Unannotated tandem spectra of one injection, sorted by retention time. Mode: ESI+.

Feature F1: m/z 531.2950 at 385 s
105.068 = 6
116.070 = 15
120.079 = 7
122.095 = 7
124.111 = 14
129.101 = 72
130.064 = 9
136.075 = 23
169.133 = 5
215.139 = 6
227.117 = 82
228.121 = 11
229.154 = 37
230.156 = 8
244.129 = 5
247.144 = 34
248.147 = 9
255.112 = 100
256.113 = 18
263.173 = 10
271.183 = 11
283.108 = 47
284.111 = 6
285.160 = 50
286.164 = 10
295.165 = 9
299.177 = 4
360.192 = 5
380.158 = 8
381.164 = 5
392.196 = 11
410.209 = 16
527.327 = 7
528.326 = 8
531.298 = 22

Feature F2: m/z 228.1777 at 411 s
95.084 = 9
96.080 = 6
98.935 = 5
100.930 = 8
105.043 = 8
105.069 = 4
107.085 = 6
110.070 = 6
110.104 = 4
112.075 = 9
114.948 = 6
114.969 = 5
115.087 = 4
118.941 = 13
119.083 = 5
121.063 = 10
121.101 = 7
122.059 = 4
125.070 = 7
128.939 = 5
129.101 = 100
130.085 = 16
137.095 = 4
139.083 = 7
141.067 = 4
145.929 = 6
145.964 = 4
146.125 = 5
147.113 = 9
153.101 = 5
156.113 = 5
165.053 = 7
167.074 = 5
179.107 = 4
181.098 = 7
187.127 = 4

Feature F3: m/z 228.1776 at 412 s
95.083 = 15
97.966 = 15
98.935 = 5
100.930 = 8
105.068 = 11
106.040 = 7
110.069 = 6
112.077 = 5
113.963 = 6
115.084 = 10
121.099 = 7
123.088 = 9
124.965 = 6
127.000 = 7
128.070 = 5
128.936 = 9
129.101 = 100
130.065 = 6
130.086 = 21
131.969 = 6
140.047 = 12
145.935 = 16
147.113 = 7
157.084 = 10
161.120 = 7
163.938 = 6
165.055 = 9
167.062 = 12
179.118 = 6
181.103 = 13
186.087 = 7
186.126 = 7
203.080 = 7
224.128 = 6
225.130 = 6
228.177 = 6

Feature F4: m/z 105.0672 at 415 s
95.047 = 63
103.052 = 73
105.067 = 100

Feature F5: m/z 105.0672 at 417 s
95.047 = 42
102.044 = 32
103.009 = 4
103.051 = 53
105.068 = 100

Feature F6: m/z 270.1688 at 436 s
95.085 = 9
96.079 = 12
98.022 = 11
99.006 = 12
99.079 = 56
100.083 = 7
103.052 = 10
105.068 = 12
115.066 = 5
116.035 = 6
117.017 = 5
118.064 = 93
119.066 = 13
121.077 = 5
124.111 = 10
128.104 = 22
129.102 = 21
130.064 = 100
133.060 = 6
137.096 = 9
139.038 = 8
143.078 = 8
144.078 = 11
148.113 = 5
156.099 = 5
157.076 = 82
158.060 = 47
172.170 = 7
175.086 = 22
181.096 = 9
204.143 = 5
211.133 = 7
252.228 = 6
260.181 = 5
267.196 = 37
268.141 = 5

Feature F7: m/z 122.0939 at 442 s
95.048 = 8
103.052 = 34
105.042 = 16
105.068 = 100
106.073 = 8

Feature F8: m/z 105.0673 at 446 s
95.047 = 33
97.055 = 7
102.046 = 12
102.972 = 3
103.053 = 64
105.068 = 100

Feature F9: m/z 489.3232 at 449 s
116.068 = 14
122.095 = 8
124.080 = 8
133.085 = 18
143.080 = 11
153.102 = 7
177.111 = 8
185.164 = 8
199.182 = 10
213.160 = 7
227.175 = 13
228.180 = 7
250.175 = 19
262.124 = 8
268.168 = 8
286.175 = 29
287.180 = 7
310.210 = 15
357.212 = 16
362.097 = 21
369.248 = 8
369.751 = 8
383.250 = 11
409.280 = 15
418.782 = 9
425.788 = 12
432.780 = 22
439.788 = 45
440.294 = 20
440.793 = 9
453.804 = 9
466.814 = 8
475.328 = 39
475.829 = 17
476.328 = 12
489.324 = 100

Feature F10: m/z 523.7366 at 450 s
120.079 = 19
128.070 = 6
129.098 = 7
133.084 = 7
136.074 = 57
137.077 = 7
186.999 = 100
188.001 = 6
231.150 = 6
240.139 = 8
247.143 = 7
264.113 = 7
267.062 = 63
268.064 = 13
269.058 = 8
283.150 = 5
285.072 = 52
286.077 = 7
299.142 = 7
327.131 = 7

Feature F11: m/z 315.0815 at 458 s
95.083 = 53
155.026 = 25
184.984 = 12
185.991 = 100
186.995 = 8
187.987 = 10
202.994 = 20

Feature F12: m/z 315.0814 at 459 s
95.084 = 55
96.087 = 5
155.026 = 21
184.984 = 10
185.991 = 100
186.995 = 9
187.987 = 8
202.994 = 20

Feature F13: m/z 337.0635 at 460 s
95.084 = 38
96.086 = 7
97.063 = 11
101.106 = 9
105.067 = 9
108.076 = 6
113.059 = 9
119.070 = 7
122.093 = 7
129.100 = 100
130.085 = 37
130.103 = 9
139.083 = 8
141.098 = 8
144.099 = 7
145.098 = 7
147.114 = 11
148.114 = 8
155.027 = 7
177.065 = 7
184.983 = 9
186.123 = 25
187.986 = 11
202.110 = 7
202.995 = 10
205.024 = 11
220.132 = 18
240.927 = 14
260.197 = 8
262.190 = 7
277.040 = 7
280.158 = 8
282.198 = 10
299.208 = 14
317.214 = 7
337.063 = 20

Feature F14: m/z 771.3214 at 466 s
107.967 = 8
116.068 = 18
124.080 = 7
128.068 = 10
129.091 = 10
133.086 = 11
140.064 = 12
160.109 = 8
167.120 = 8
170.080 = 11
177.112 = 17
188.092 = 9
190.119 = 9
197.142 = 8
217.063 = 11
229.154 = 14
232.132 = 11
233.165 = 13
250.142 = 12
292.102 = 8
315.072 = 9
327.211 = 14
344.182 = 9
371.196 = 9
376.149 = 11
449.172 = 20
455.197 = 9
536.411 = 8
554.346 = 9
584.242 = 38
585.244 = 21
586.245 = 11
709.030 = 9
725.839 = 9
728.623 = 13
771.322 = 100

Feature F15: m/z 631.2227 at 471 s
95.083 = 9
102.066 = 12
103.073 = 4
109.074 = 7
124.080 = 6
128.070 = 29
129.099 = 5
133.085 = 21
146.082 = 7
168.110 = 6
169.097 = 8
170.080 = 59
171.085 = 5
177.111 = 10
186.999 = 100
188.002 = 6
188.092 = 40
188.995 = 6
190.119 = 5
221.141 = 5
281.078 = 17
283.075 = 6
286.175 = 4
296.194 = 4
299.081 = 26
300.076 = 7
309.155 = 10
332.052 = 36
333.052 = 5
345.175 = 7
381.251 = 6
411.161 = 29
412.165 = 9
444.141 = 33
519.125 = 5
631.225 = 21

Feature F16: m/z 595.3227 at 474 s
101.066 = 7
102.066 = 19
103.073 = 5
109.073 = 6
124.080 = 32
126.053 = 6
129.089 = 10
129.099 = 9
130.063 = 5
131.086 = 9
133.085 = 41
136.075 = 5
140.069 = 10
146.093 = 10
155.097 = 6
166.089 = 5
168.107 = 10
169.108 = 5
175.115 = 7
177.111 = 14
178.115 = 5
190.119 = 5
191.129 = 7
197.786 = 10
215.140 = 7
227.102 = 5
239.134 = 6
244.126 = 6
300.083 = 5
309.157 = 100
310.159 = 29
314.188 = 5
344.180 = 16
539.909 = 8
546.910 = 6
583.323 = 5

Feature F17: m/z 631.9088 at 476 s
102.066 = 29
103.073 = 12
124.080 = 35
129.090 = 23
131.087 = 11
133.084 = 71
143.082 = 11
151.085 = 12
152.070 = 12
153.100 = 16
158.091 = 16
169.097 = 18
175.096 = 11
175.114 = 14
177.113 = 20
188.092 = 12
190.119 = 23
208.124 = 11
215.140 = 53
216.140 = 10
221.139 = 15
268.165 = 21
286.176 = 100
287.180 = 12
357.213 = 58
381.248 = 11
453.805 = 14
454.307 = 12
456.280 = 22
494.336 = 19
524.846 = 14
569.363 = 19
622.908 = 21
623.409 = 16
629.863 = 11
631.906 = 45

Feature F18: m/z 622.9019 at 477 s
95.084 = 16
102.066 = 42
103.076 = 13
109.075 = 18
117.089 = 29
124.080 = 43
129.093 = 19
131.087 = 60
133.085 = 100
141.101 = 18
146.093 = 30
153.099 = 22
168.107 = 30
169.097 = 20
169.112 = 15
173.112 = 12
177.112 = 79
183.111 = 15
215.138 = 46
217.130 = 12
241.156 = 12
260.166 = 12
265.171 = 13
268.164 = 42
286.176 = 36
310.209 = 19
311.203 = 12
319.058 = 15
353.259 = 12
357.215 = 41
358.215 = 13
381.252 = 24
395.269 = 12
494.329 = 12
539.303 = 12
569.365 = 15

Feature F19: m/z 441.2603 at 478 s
107.047 = 32
108.051 = 3
124.084 = 3
128.106 = 67
129.106 = 5
142.096 = 4
148.074 = 9
155.117 = 3
156.101 = 33
157.105 = 4
158.081 = 6
200.103 = 3
217.132 = 4
232.133 = 4
250.144 = 17
251.145 = 3
261.160 = 5
269.184 = 5
306.670 = 3
307.168 = 3
310.693 = 5
311.152 = 3
363.714 = 22
364.217 = 11
364.713 = 4
371.195 = 3
388.239 = 5
395.990 = 4
407.222 = 6
413.220 = 5
420.253 = 3
424.242 = 3
430.245 = 8
431.230 = 3
432.255 = 4
441.260 = 100

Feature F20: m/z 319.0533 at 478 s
95.083 = 65
99.079 = 100
99.984 = 25
100.073 = 12
105.068 = 40
111.984 = 14
127.969 = 15
129.100 = 22
131.972 = 23
134.095 = 24
137.999 = 19
141.006 = 11
142.946 = 11
142.972 = 15
154.018 = 12
155.028 = 14
157.083 = 17
164.082 = 13
166.061 = 13
170.966 = 16
180.034 = 10
185.079 = 11
185.176 = 11
186.995 = 20
187.962 = 14
193.042 = 13
196.985 = 24
200.980 = 20
205.132 = 26
235.091 = 17
236.154 = 11
245.004 = 30
280.201 = 11
299.052 = 80
300.054 = 21
319.055 = 83

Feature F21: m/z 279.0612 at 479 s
95.087 = 4
105.068 = 29
122.093 = 8
125.097 = 5
127.052 = 9
139.114 = 5
143.048 = 5
148.970 = 6
149.020 = 6
156.889 = 7
161.000 = 4
161.061 = 5
162.026 = 8
164.037 = 5
175.032 = 5
176.039 = 5
179.082 = 6
190.078 = 7
191.085 = 37
192.092 = 82
193.095 = 11
196.982 = 18
197.986 = 5
201.046 = 23
202.077 = 23
203.083 = 24
204.091 = 14
205.099 = 25
206.154 = 5
219.079 = 10
220.088 = 100
221.094 = 10
223.002 = 13
235.114 = 6
237.017 = 12
245.073 = 7

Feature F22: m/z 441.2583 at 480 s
107.047 = 32
128.105 = 78
129.106 = 6
133.086 = 3
142.096 = 7
148.075 = 7
155.116 = 5
156.101 = 31
232.134 = 5
233.168 = 3
250.144 = 12
261.160 = 3
269.186 = 10
355.196 = 3
363.711 = 25
364.214 = 13
388.235 = 5
407.218 = 7
424.250 = 3
430.245 = 9
431.223 = 4
441.261 = 100

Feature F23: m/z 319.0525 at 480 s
95.083 = 48
96.085 = 24
97.037 = 67
98.093 = 17
99.079 = 60
99.984 = 43
103.049 = 17
105.069 = 43
110.005 = 18
115.041 = 18
115.962 = 32
131.000 = 18
140.058 = 18
141.010 = 30
141.049 = 19
142.033 = 18
144.101 = 20
150.023 = 18
152.017 = 16
161.066 = 18
165.008 = 33
171.019 = 58
182.078 = 18
184.978 = 17
199.858 = 18
200.977 = 52
203.047 = 22
238.150 = 22
245.003 = 22
257.007 = 27
257.114 = 22
261.966 = 18
299.055 = 30
300.042 = 19
300.100 = 20
319.055 = 100

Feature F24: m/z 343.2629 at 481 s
129.101 = 11
183.174 = 5
240.232 = 100
241.235 = 15

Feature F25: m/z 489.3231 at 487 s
101.057 = 26
102.066 = 64
103.073 = 29
124.078 = 44
129.101 = 66
133.085 = 69
140.070 = 29
143.080 = 96
146.094 = 33
157.131 = 40
169.099 = 36
169.133 = 52
177.112 = 65
183.111 = 25
185.164 = 52
197.129 = 58
199.181 = 79
215.138 = 100
240.172 = 37
286.177 = 91
296.199 = 29
297.187 = 28
310.212 = 61
311.210 = 42
312.190 = 26
314.209 = 28
339.200 = 32
357.210 = 79
369.254 = 41
381.288 = 39
390.272 = 46
391.266 = 37
404.290 = 30
410.283 = 26
411.261 = 34
439.815 = 30

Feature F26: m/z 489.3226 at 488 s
102.066 = 7
124.078 = 23
133.086 = 11
141.101 = 8
143.081 = 15
152.071 = 7
169.098 = 12
171.114 = 10
177.112 = 7
185.165 = 10
197.129 = 7
199.179 = 16
213.159 = 15
215.138 = 11
227.174 = 12
268.166 = 7
286.176 = 41
310.213 = 10
311.211 = 9
321.069 = 11
357.212 = 20
369.751 = 7
391.262 = 9
391.758 = 7
409.281 = 9
418.784 = 9
419.284 = 8
425.792 = 8
426.290 = 10
432.783 = 11
439.791 = 35
440.288 = 19
456.277 = 7
475.325 = 43
475.825 = 19
489.324 = 100

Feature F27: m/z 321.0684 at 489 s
95.083 = 5
103.073 = 4
105.068 = 20
106.071 = 5
111.081 = 4
121.980 = 5
129.103 = 7
131.971 = 7
142.097 = 4
144.082 = 7
159.970 = 6
165.872 = 4
173.019 = 4
180.874 = 4
185.086 = 4
187.965 = 12
189.032 = 4
192.088 = 7
213.016 = 12
219.971 = 4
222.076 = 7
222.165 = 4
225.013 = 7
236.950 = 6
243.988 = 5
252.992 = 6
253.985 = 4
257.199 = 5
258.180 = 4
262.955 = 4
264.002 = 5
264.977 = 4
273.896 = 4
294.964 = 5
311.065 = 4
321.070 = 100

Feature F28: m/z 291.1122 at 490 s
95.083 = 13
105.068 = 100
107.084 = 7
109.060 = 9
122.094 = 20
123.113 = 5
129.071 = 5
129.100 = 12
130.087 = 5
131.087 = 5
134.061 = 4
135.116 = 10
135.930 = 4
147.115 = 5
148.073 = 4
148.114 = 5
148.988 = 4
159.022 = 4
162.101 = 4
163.059 = 5
177.091 = 7
185.993 = 8
187.000 = 26
204.039 = 5
208.081 = 7
247.109 = 4
257.156 = 4
268.917 = 5
274.215 = 16

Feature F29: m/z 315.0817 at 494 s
95.084 = 8
129.977 = 55
131.973 = 5
157.973 = 31
185.968 = 100
185.990 = 10
186.969 = 7
187.964 = 11

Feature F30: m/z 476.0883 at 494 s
95.083 = 35
185.991 = 31
186.999 = 17
213.014 = 8
225.014 = 7
243.928 = 6
298.080 = 5
326.049 = 100
327.048 = 52
328.046 = 22
329.044 = 5
353.007 = 11
371.017 = 11
428.909 = 6

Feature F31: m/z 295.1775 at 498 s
95.084 = 17
154.018 = 7
185.991 = 13
186.999 = 100
188.001 = 4
212.007 = 5
213.015 = 6
225.015 = 5
281.077 = 4
295.178 = 10

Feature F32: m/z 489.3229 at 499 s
95.084 = 31
101.060 = 17
102.066 = 52
109.073 = 18
122.104 = 18
124.078 = 27
129.101 = 41
131.088 = 46
133.085 = 100
138.097 = 18
143.081 = 23
144.081 = 28
146.093 = 37
150.079 = 20
150.098 = 20
151.967 = 18
153.101 = 39
155.099 = 17
167.092 = 19
168.080 = 18
168.926 = 18
177.113 = 33
197.125 = 23
198.995 = 22
213.159 = 26
294.251 = 20
295.178 = 77
296.181 = 49
298.979 = 19
321.068 = 55
322.075 = 18
354.057 = 28
369.876 = 20
375.939 = 19
383.264 = 18
417.225 = 19

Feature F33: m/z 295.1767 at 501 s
95.084 = 15
131.993 = 6
154.018 = 7
184.984 = 5
185.991 = 13
187.000 = 100
188.002 = 6
212.006 = 4
213.015 = 6
281.078 = 7
295.179 = 5

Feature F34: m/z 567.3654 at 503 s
95.084 = 7
101.060 = 10
102.066 = 36
103.074 = 17
109.074 = 31
116.083 = 6
117.090 = 9
124.079 = 48
129.090 = 12
131.087 = 25
133.085 = 100
138.095 = 10
144.077 = 7
146.093 = 17
147.101 = 11
153.100 = 14
158.093 = 6
160.109 = 6
166.090 = 6
168.107 = 12
173.118 = 7
177.112 = 35
182.123 = 10
219.142 = 6
235.155 = 9
295.177 = 11
311.084 = 8
321.067 = 5
343.035 = 25
345.030 = 6
429.199 = 6
437.194 = 60
438.201 = 9
455.124 = 7
456.124 = 6
563.234 = 7

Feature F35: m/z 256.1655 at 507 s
95.048 = 18
96.981 = 12
97.065 = 14
100.929 = 12
100.957 = 12
101.947 = 12
105.042 = 14
105.068 = 20
105.081 = 11
111.043 = 12
111.923 = 14
115.963 = 13
119.027 = 14
120.049 = 18
124.110 = 26
125.961 = 13
126.953 = 12
131.093 = 12
132.102 = 24
135.116 = 12
147.077 = 14
171.029 = 14
171.079 = 15
172.991 = 13
182.100 = 15
183.100 = 14
187.999 = 12
196.899 = 13
197.112 = 13
207.875 = 12
217.124 = 18
229.091 = 16
240.140 = 13
253.183 = 12
254.179 = 12
256.166 = 100

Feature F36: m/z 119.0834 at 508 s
96.995 = 12
102.043 = 6
103.052 = 34
105.043 = 16
105.068 = 100
105.136 = 4
109.943 = 12

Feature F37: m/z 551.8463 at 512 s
101.057 = 15
102.065 = 55
103.073 = 13
109.073 = 30
124.079 = 32
129.090 = 17
131.067 = 5
131.087 = 20
133.084 = 100
134.086 = 5
138.095 = 11
146.092 = 26
147.102 = 27
153.099 = 7
161.120 = 6
162.108 = 5
168.104 = 12
173.117 = 11
175.113 = 12
177.112 = 35
178.117 = 5
182.122 = 6
191.128 = 10
195.111 = 6
197.125 = 5
215.141 = 8
217.124 = 5
221.138 = 8
235.153 = 11
239.136 = 15
286.176 = 6
310.216 = 8
321.070 = 10
338.210 = 6
405.206 = 5
465.263 = 7

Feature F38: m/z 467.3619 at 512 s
95.084 = 25
102.065 = 42
103.074 = 20
105.067 = 30
107.965 = 23
119.083 = 20
122.096 = 38
127.112 = 33
128.074 = 23
129.100 = 22
131.086 = 26
133.083 = 24
134.087 = 21
135.045 = 23
143.103 = 28
144.080 = 23
147.102 = 22
183.055 = 20
185.079 = 100
186.081 = 39
224.130 = 22
229.958 = 22
230.110 = 28
234.185 = 98
235.188 = 23
244.166 = 21
262.119 = 41
271.179 = 29
310.984 = 22
320.175 = 22
322.143 = 23
338.230 = 31
390.244 = 26
432.301 = 25
437.661 = 25
463.247 = 24

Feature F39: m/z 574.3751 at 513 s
101.059 = 12
102.066 = 41
103.073 = 9
109.073 = 18
124.079 = 35
129.091 = 11
131.069 = 7
131.087 = 28
133.085 = 100
143.117 = 24
146.092 = 25
147.100 = 15
153.100 = 24
157.083 = 7
160.110 = 11
168.106 = 16
171.112 = 28
173.118 = 10
175.114 = 18
177.112 = 59
182.122 = 8
190.119 = 11
191.126 = 12
197.129 = 11
204.135 = 7
221.137 = 13
284.196 = 13
286.178 = 14
309.192 = 6
357.214 = 8
475.318 = 7
524.848 = 9
525.349 = 9
560.381 = 13
560.883 = 12
574.376 = 64

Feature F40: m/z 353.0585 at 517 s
95.084 = 100
96.089 = 10
105.069 = 31
111.981 = 12
115.092 = 14
118.064 = 7
120.043 = 51
122.096 = 8
123.079 = 8
127.086 = 6
129.098 = 9
131.974 = 7
140.047 = 6
144.044 = 6
154.160 = 6
159.072 = 10
180.974 = 8
185.073 = 7
221.951 = 9
237.115 = 9
243.185 = 6
244.968 = 6
253.005 = 6
255.089 = 21
257.198 = 12
259.089 = 6
277.187 = 6
282.103 = 16
310.098 = 33
311.099 = 20
320.846 = 6
328.110 = 10
338.090 = 16
339.199 = 5
340.049 = 5
350.257 = 6

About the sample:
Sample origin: Xenorhabdus
Instrument: impact
Preparation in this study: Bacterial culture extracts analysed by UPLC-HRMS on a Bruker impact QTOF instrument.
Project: Xenorhabdus Photorhabdus GoetheUni
